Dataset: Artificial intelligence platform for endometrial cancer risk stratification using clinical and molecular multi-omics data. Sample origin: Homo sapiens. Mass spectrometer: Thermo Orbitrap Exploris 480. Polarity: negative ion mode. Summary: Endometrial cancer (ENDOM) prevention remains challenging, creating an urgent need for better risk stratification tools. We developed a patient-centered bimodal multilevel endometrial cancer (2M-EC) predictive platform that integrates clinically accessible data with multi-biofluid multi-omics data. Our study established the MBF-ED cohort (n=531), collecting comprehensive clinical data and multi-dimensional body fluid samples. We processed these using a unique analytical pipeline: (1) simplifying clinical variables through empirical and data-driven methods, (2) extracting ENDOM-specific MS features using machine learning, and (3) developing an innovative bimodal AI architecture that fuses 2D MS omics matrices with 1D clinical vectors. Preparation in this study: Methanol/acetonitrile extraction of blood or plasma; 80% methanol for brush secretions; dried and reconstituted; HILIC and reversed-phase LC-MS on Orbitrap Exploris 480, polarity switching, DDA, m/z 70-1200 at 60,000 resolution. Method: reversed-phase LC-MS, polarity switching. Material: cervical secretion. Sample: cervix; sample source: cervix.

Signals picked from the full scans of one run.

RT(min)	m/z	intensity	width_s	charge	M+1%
9.51	778.575	1.4e6	8	1	61
9.51	545.421	9.1e5	4	-	-
9.51	433.332	8.9e5	3	-	-
9.51	793.533	7.1e5	11	-	-
9.51	236.105	6.0e5	6	-	-
9.51	344.998	5.2e5	11	-	-
9.51	241.574	4.1e5	9	-	-
9.51	688.547	4.0e5	10	-	-
9.51	1022.812	4.0e5	7	-	-
9.51	220.147	3.4e5	5	-	-
9.51	213.186	3.0e5	16	-	-
9.51	91.062	2.9e5	11	-	-
9.52	852.612	2.2e6	9	1	56
9.52	435.290	1.5e6	3	-	-
9.52	449.364	1.2e6	14	-	-
9.52	249.077	9.7e5	20	-	-
9.52	497.167	8.1e5	22	-	-
9.52	477.289	7.8e5	6	-	-
9.52	140.010	7.2e5	79	-	-
9.52	896.583	6.2e5	11	-	-
9.52	744.546	4.8e5	7	-	-
9.52	729.492	4.3e5	3	-	-
9.52	194.883	4.1e5	22	-	-
9.52	277.182	4.0e5	17	-	-
9.52	209.850	2.3e5	9	-	-
9.53	449.267	2.5e6	4	1	27
9.53	417.241	2.2e6	4	1	18
9.53	199.170	1.4e6	18	-	-
9.53	399.268	1.3e6	4	-	-
9.53	724.528	8.8e5	12	1	40
9.53	423.327	8.3e5	3	-	-
9.53	761.581	5.8e5	3	-	-
9.53	103.040	4.8e5	18	-	-
9.53	893.609	3.5e5	14	-	-
9.53	713.560	3.4e5	6	-	-
9.53	811.532	3.4e5	14	-	-
9.53	239.060	3.4e5	7	-	-
9.53	881.602	3.3e5	13	-	-
9.53	117.056	3.1e5	11	-	-
9.53	853.569	2.2e5	7	-	-
9.54	157.123	4.3e5	12	-	-
9.54	74.025	3.9e5	11	-	-
9.54	219.936	2.3e5	6	-	-
9.55	644.380	1.9e6	4	1	38
9.55	165.041	8.4e5	3	-	-
9.55	100.929	6.9e5	7	-	-
9.55	389.309	6.6e5	18	-	-
9.55	363.220	5.7e5	4	-	-
9.55	869.563	3.8e5	9	-	-
9.55	807.548	3.0e5	11	-	-
9.55	824.580	2.8e5	3	-	-
9.55	75.009	2.6e5	14	-	-
9.55	942.550	2.4e5	3	-	-
9.55	72.993	2.3e5	3	-	-
9.56	464.278	2.7e6	4	1	27
9.56	573.452	1.9e6	7	1	42
9.56	297.280	1.4e6	5	-	-
9.56	685.465	9.2e5	3	-	-
9.56	831.578	7.0e5	9	-	-
9.56	491.374	6.9e5	3	-	-
9.56	87.009	4.6e5	18	-	-
9.56	478.293	3.6e5	6	-	-
9.56	171.102	3.2e5	16	-	-
9.56	808.506	3.0e5	9	-	-
9.57	826.596	2.1e6	9	1	61
9.57	333.280	1.1e6	4	-	-
9.57	395.262	9.5e5	11	1	26
9.57	698.513	7.7e5	6	1	38
9.57	840.574	6.3e5	10	-	-
9.57	305.248	5.5e5	5	-	-
9.57	916.537	4.6e5	10	-	-
9.57	397.226	4.5e5	17	-	-
9.57	242.221	4.4e5	13	-	-
9.57	475.379	4.2e5	9	-	-
9.57	123.012	4.1e5	36	-	-
9.57	174.861	3.7e5	10	-	-
9.57	206.851	3.2e5	5	-	-
9.57	160.997	2.9e5	15	-	-
9.57	73.029	2.8e5	15	-	-
9.57	132.900	2.8e5	5	-	-
9.58	752.559	1.7e6	7	1	38
9.58	333.247	9.4e5	7	-	-
9.58	171.139	6.6e5	18	-	-
9.58	228.205	5.5e5	16	-	-
9.58	100.040	4.3e5	13	-	-
9.58	473.384	3.6e5	17	-	-
9.58	193.855	3.3e5	9	-	-
9.58	822.559	3.3e5	9	-	-
9.58	341.999	3.2e5	15	-	-
9.58	238.932	2.8e5	7	-	-
9.58	337.184	2.8e5	11	-	-
9.58	337.275	2.7e5	5	-	-
9.58	279.163	2.5e5	9	-	-
9.58	625.281	2.4e5	7	-	-
9.58	413.284	2.4e5	4	-	-
9.58	217.936	2.3e5	10	-	-
9.59	283.110	1.8e6	3	-	-
9.59	425.364	1.3e6	3	-	-
9.59	850.598	3.5e5	8	-	-
9.59	502.398	3.3e5	15	-	-
9.59	203.878	2.6e5	12	-	-
9.61	802.555	9.4e5	10	-	-
9.61	838.558	8.8e5	21	1	64
9.61	84.028	8.6e5	79	-	-
9.61	360.258	6.5e5	4	-	-
9.61	266.018	6.2e5	26	-	-
9.61	807.502	5.6e5	9	-	-
9.61	303.233	4.0e5	16	-	-
9.61	756.553	3.9e5	9	-	-
9.61	759.464	3.7e5	3	-	-
9.61	377.236	3.6e5	3	-	-
9.61	407.264	3.3e5	5	-	-
9.61	235.931	2.5e5	8	-	-
9.62	833.565	1.4e6	8	1	41
9.62	641.439	1.1e6	4	1	45
9.62	804.557	7.5e5	8	-	-
9.62	387.268	4.7e5	4	-	-
9.62	312.254	4.5e5	5	-	-
9.62	499.310	3.6e5	5	-	-
9.62	773.517	2.7e5	3	-	-
9.62	846.617	2.6e5	8	-	-
9.62	806.545	2.5e5	4	-	-
9.63	766.537	2.4e6	6	1	50
9.63	1026.809	6.6e5	3	1	54
9.63	359.295	6.5e5	3	-	-
9.63	100.929	6.1e5	6	-	-
9.63	521.421	5.8e5	12	-	-
9.63	409.368	3.9e5	3	-	-
9.63	134.922	3.1e5	38	-	-
9.63	239.868	2.6e5	7	-	-
9.63	115.051	2.2e5	9	-	-
9.64	859.533	2.5e6	11	1	48
9.64	897.595	1.4e6	9	1	50
9.64	393.241	1.3e6	4	1	22
9.64	788.543	8.1e5	22	-	-
9.64	726.543	5.4e5	11	1	45
9.64	894.620	5.2e5	9	1	78
9.64	479.283	4.6e5	4	-	-
9.64	497.293	3.9e5	8	-	-
9.64	327.290	3.0e5	7	-	-
9.64	180.890	2.8e5	10	-	-
9.64	589.446	2.7e5	12	-	-
9.65	803.555	1.5e6	9	-	-
9.65	369.301	1.2e6	5	-	-
9.65	501.395	8.3e5	14	-	-
9.65	218.934	2.6e5	12	-	-
9.65	230.932	2.4e5	11	-	-
9.66	102.932	2.6e6	8	-	-
9.66	230.563	1.1e6	42	-	-
9.66	522.321	1.0e6	4	1	36
9.66	800.581	6.7e5	7	1	53
9.66	480.309	6.6e5	5	-	-
9.66	411.348	3.7e5	3	-	-
9.67	370.278	1.9e6	9	1	29
9.67	435.347	1.4e6	3	1	24
9.67	371.245	5.3e5	3	-	-
9.67	419.258	3.2e5	6	-	-
9.67	805.561	2.8e5	5	-	-
9.68	544.377	2.2e6	3	1	33
9.68	597.413	1.6e6	4	1	30
9.68	100.936	1.3e6	3	-	-
9.68	870.614	1.2e6	7	-	-
9.68	774.544	7.4e5	6	1	61
9.68	495.405	5.9e5	5	-	-
9.68	652.876	5.3e5	5	2	65
9.68	729.491	4.3e5	4	-	-
9.68	158.985	4.2e5	17	-	-
9.68	409.405	4.2e5	6	-	-
9.68	1064.824	4.1e5	9	1	90
9.68	79.957	3.9e5	13	-	-
9.68	95.952	2.3e5	8	-	-
9.68	122.033	2.3e5	8	-	-
9.69	595.494	1.8e6	10	1	42
9.69	467.214	1.4e6	3	-	-
9.69	397.332	6.1e5	4	-	-
9.69	407.257	5.3e5	3	-	-
9.69	356.262	4.5e5	5	-	-
9.69	259.010	4.4e5	29	-	-
9.69	577.482	4.3e5	11	-	-
9.69	547.436	3.0e5	10	-	-
9.69	404.247	2.6e5	3	-	-
9.69	493.389	2.5e5	7	-	-
9.70	434.258	8.6e5	6	-	-
9.70	96.843	6.2e5	11	-	-
9.70	625.335	6.1e5	5	1	41
9.70	231.059	4.1e5	10	-	-
9.70	905.594	4.1e5	5	-	-
9.70	96.955	3.0e5	8	-	-
9.70	118.933	2.6e5	15	-	-
9.70	132.900	2.5e5	5	-	-
9.72	844.561	2.2e6	9	-	-
9.72	401.246	1.2e6	4	1	27
9.72	854.589	6.7e5	8	-	-
9.72	335.226	4.8e5	3	-	-
9.72	115.926	3.7e5	15	-	-
9.72	96.513	3.1e5	7	-	-
9.72	233.931	2.8e5	16	-	-
9.72	245.067	2.3e5	5	-	-
9.73	224.563	1.2e6	64	-	-
9.73	968.567	6.8e5	11	1	69
9.73	438.271	5.2e5	5	-	-
9.73	503.410	4.8e5	4	-	-
9.73	550.315	4.3e5	6	-	-
9.73	83.931	3.1e5	17	-	-
9.73	84.022	2.3e5	9	-	-
9.73	329.288	2.1e5	7	-	-
9.74	427.300	1.7e6	4	1	27
9.74	80.965	3.5e5	7	-	-
9.74	416.284	3.2e5	4	-	-
9.74	585.368	3.0e5	3	-	-
9.75	553.387	2.0e6	4	1	31
9.75	100.929	5.8e5	7	-	-
9.75	541.341	4.5e5	3	-	-
9.75	861.572	3.7e5	4	-	-
9.75	158.967	3.7e5	6	-	-
9.75	339.326	3.1e5	14	-	-
9.75	653.878	2.5e5	8	-	-
9.76	511.304	2.2e6	4	1	25
9.76	407.247	2.1e6	4	1	31
9.76	453.288	1.8e6	4	1	25
9.76	377.246	1.6e6	4	-	-
9.76	255.088	1.2e6	19	-	-
9.76	497.315	9.0e5	3	-	-
9.76	311.295	7.5e5	18	-	-
9.76	383.317	7.0e5	3	-	-
9.76	395.280	5.2e5	3	-	-
9.76	390.312	2.4e5	13	-	-
9.77	863.564	1.8e6	16	1	60
9.77	363.184	1.1e6	3	-	-
9.77	403.262	5.8e5	3	-	-
9.77	225.059	5.3e5	23	-	-
9.78	508.304	2.1e6	5	-	-
9.78	117.919	1.6e6	9	-	-
9.78	817.541	7.2e5	5	-	-
9.78	165.041	6.3e5	3	-	-
9.79	117.929	2.8e6	16	-	-
9.79	236.096	2.2e6	79	1	15
9.79	160.974	2.0e6	97	-	-
9.79	223.028	1.8e6	3	-	-
9.79	141.003	1.1e6	82	-	-
9.79	365.267	1.1e6	7	-	-
9.79	773.518	9.0e5	6	1	52
9.79	100.926	8.4e5	13	-	-
9.79	267.153	7.9e5	21	-	-
9.79	79.957	7.2e5	12	-	-
9.79	613.558	6.5e5	5	1	41
9.79	642.442	4.8e5	3	-	-
9.79	889.580	3.9e5	17	-	-
9.79	172.890	3.9e5	5	-	-
9.80	70.817	2.7e6	4	-	-
9.80	589.517	1.6e6	3	1	38
9.80	368.241	1.3e6	5	-	-
9.80	265.254	7.9e5	5	-	-
9.80	207.878	7.4e5	11	-	-
9.80	180.860	6.5e5	7	-	-
9.80	194.854	5.8e5	5	-	-
9.80	409.277	5.7e5	10	-	-
9.80	872.535	5.6e5	3	-	-
9.80	1066.840	5.6e5	4	-	-
9.80	204.879	5.4e5	11	-	-
9.80	379.252	5.4e5	5	-	-
9.80	205.878	5.3e5	11	-	-
9.80	159.919	5.3e5	6	-	-
9.80	176.887	5.2e5	7	-	-
9.80	262.096	4.9e5	8	-	-
9.80	341.223	4.4e5	5	-	-
9.80	124.984	4.1e5	7	-	-
9.80	192.854	4.1e5	5	-	-
9.80	239.869	4.0e5	7	-	-
9.80	299.149	4.0e5	9	-	-
9.82	70.815	7.5e5	6	-	-
9.82	130.929	7.0e5	21	-	-
9.82	193.855	6.4e5	5	-	-
9.82	71.068	6.0e5	4	-	-
9.82	255.589	4.0e5	17	-	-
9.82	871.535	3.8e5	3	-	-
9.82	198.857	3.5e5	5	-	-
9.83	136.892	2.4e6	5	-	-
9.83	200.859	2.0e6	6	-	-
9.83	383.189	2.0e6	4	-	-
9.83	355.285	1.7e6	5	-	-
9.83	133.924	1.3e6	72	-	-
9.83	196.854	1.2e6	4	-	-
9.83	323.259	1.0e6	4	-	-
9.83	118.927	9.7e5	49	-	-
9.83	386.291	8.2e5	5	-	-
9.83	398.273	8.0e5	5	-	-
9.83	162.914	7.6e5	11	-	-
9.83	190.856	7.3e5	3	-	-
9.83	135.895	7.2e5	7	-	-
9.83	407.295	7.1e5	3	-	-
9.83	591.462	6.6e5	8	-	-
9.83	97.931	6.1e5	7	-	-
9.83	177.908	5.1e5	6	-	-
9.83	177.860	4.2e5	12	-	-
9.83	248.973	4.1e5	7	-	-
9.83	203.878	4.1e5	3	-	-
9.83	258.901	4.0e5	5	-	-
9.83	87.009	3.4e5	7	-	-
9.83	198.851	3.3e5	7	-	-
9.83	765.558	3.2e5	9	-	-
9.84	335.295	1.7e6	3	-	-
9.84	909.548	1.6e6	7	1	43
9.84	729.491	1.2e6	4	1	55
9.84	317.224	1.1e6	3	-	-
9.84	575.467	1.0e6	9	1	41
9.84	160.979	7.5e5	77	-	-
9.84	239.587	6.1e5	36	-	-
9.84	201.859	5.6e5	6	-	-
9.84	789.548	4.4e5	6	-	-
9.84	178.859	3.8e5	9	-	-
9.84	209.850	3.7e5	7	-	-
9.84	209.880	3.4e5	9	-	-
9.85	597.413	1.6e6	4	-	-
9.85	118.992	6.6e5	79	-	-
9.85	699.477	5.0e5	4	-	-
9.85	327.191	3.9e5	7	-	-
9.85	270.252	3.6e5	9	-	-
9.85	341.207	3.3e5	7	-	-
9.85	176.859	3.0e5	6	-	-
9.85	716.522	2.9e5	3	-	-
9.86	868.606	1.6e6	7	1	55
9.86	481.299	9.5e5	4	-	-
9.86	728.522	6.4e5	9	-	-
9.86	555.441	4.5e5	9	-	-
9.86	754.575	3.6e5	8	-	-
9.86	295.264	3.6e5	4	-	-
9.86	549.452	3.5e5	7	-	-
9.86	327.290	3.3e5	8	-	-
9.86	375.293	3.0e5	5	-	-
9.86	389.269	2.9e5	7	-	-
9.86	714.507	2.9e5	3	-	-
9.86	768.554	2.4e5	5	-	-
9.87	427.300	1.7e6	3	-	-
9.87	685.465	1.5e6	6	1	48
9.87	381.373	1.5e6	5	1	32
9.87	831.585	1.4e6	6	1	33
9.87	451.283	1.4e6	3	-	-
9.87	490.295	7.5e5	3	-	-
9.87	816.575	5.9e5	9	-	-
9.87	389.245	5.6e5	5	-	-
9.87	728.559	5.5e5	7	1	62
9.87	239.075	4.1e5	13	-	-
9.87	529.426	3.6e5	5	-	-
9.87	503.410	3.2e5	4	-	-
9.87	234.929	3.0e5	17	-	-
9.87	309.153	2.4e5	4	-	-
9.88	159.885	2.6e5	10	-	-
9.89	641.439	1.4e6	5	1	36
9.89	805.571	1.1e6	9	1	48
9.89	585.340	2.8e5	3	-	-
9.89	268.147	2.4e5	39	-	-
9.89	237.867	2.3e5	6	-	-
9.89	301.217	2.2e5	19	-	-
9.90	553.387	1.7e6	7	1	30
9.90	1042.840	7.9e5	7	-	-
9.90	389.309	7.7e5	5	-	-
9.90	351.186	6.0e5	3	-	-
9.90	743.542	5.1e5	9	-	-
9.90	353.183	4.1e5	3	-	-
9.90	228.205	3.5e5	7	-	-
9.90	793.641	3.5e5	3	-	-
9.90	383.317	3.3e5	8	-	-
9.90	198.856	3.1e5	8	-	-
9.90	239.067	2.9e5	23	-	-
9.90	279.163	2.5e5	8	-	-
9.90	1044.849	2.5e5	8	-	-
9.91	113.926	2.8e6	7	-	-
9.91	463.288	6.5e5	5	-	-
9.91	212.849	5.1e5	13	-	-
9.91	545.288	5.0e5	3	-	-
9.91	201.880	4.8e5	13	-	-
9.91	174.861	4.4e5	4	-	-
9.91	473.385	3.6e5	18	-	-
9.91	210.848	3.2e5	8	-	-
9.91	329.287	3.0e5	4	-	-
9.91	295.184	3.0e5	9	-	-
9.91	313.174	2.9e5	15	-	-
9.91	353.214	2.9e5	15	-	-
9.91	817.578	2.6e5	14	-	-
9.91	208.848	2.5e5	3	-	-
9.91	331.283	2.4e5	22	-	-
9.91	118.965	2.2e5	30	-	-
9.93	171.139	5.0e5	54	-	-
9.93	598.416	4.5e5	5	-	-
9.94	492.309	1.5e6	5	1	31
9.94	91.286	6.5e5	9	-	-
9.94	1043.844	6.0e5	7	-	-
9.94	804.575	5.5e5	6	-	-
9.94	898.596	4.9e5	9	-	-
9.94	495.273	3.6e5	6	-	-
9.94	437.363	3.3e5	5	-	-
9.94	91.398	3.0e5	7	-	-
9.94	802.596	2.8e5	6	-	-
9.94	399.276	2.6e5	6	-	-
9.94	894.621	2.3e5	6	-	-
9.94	195.855	2.3e5	5	-	-
9.95	794.542	1.7e6	7	1	72
9.95	918.552	7.4e5	8	1	48
9.95	214.936	2.2e5	20	-	-
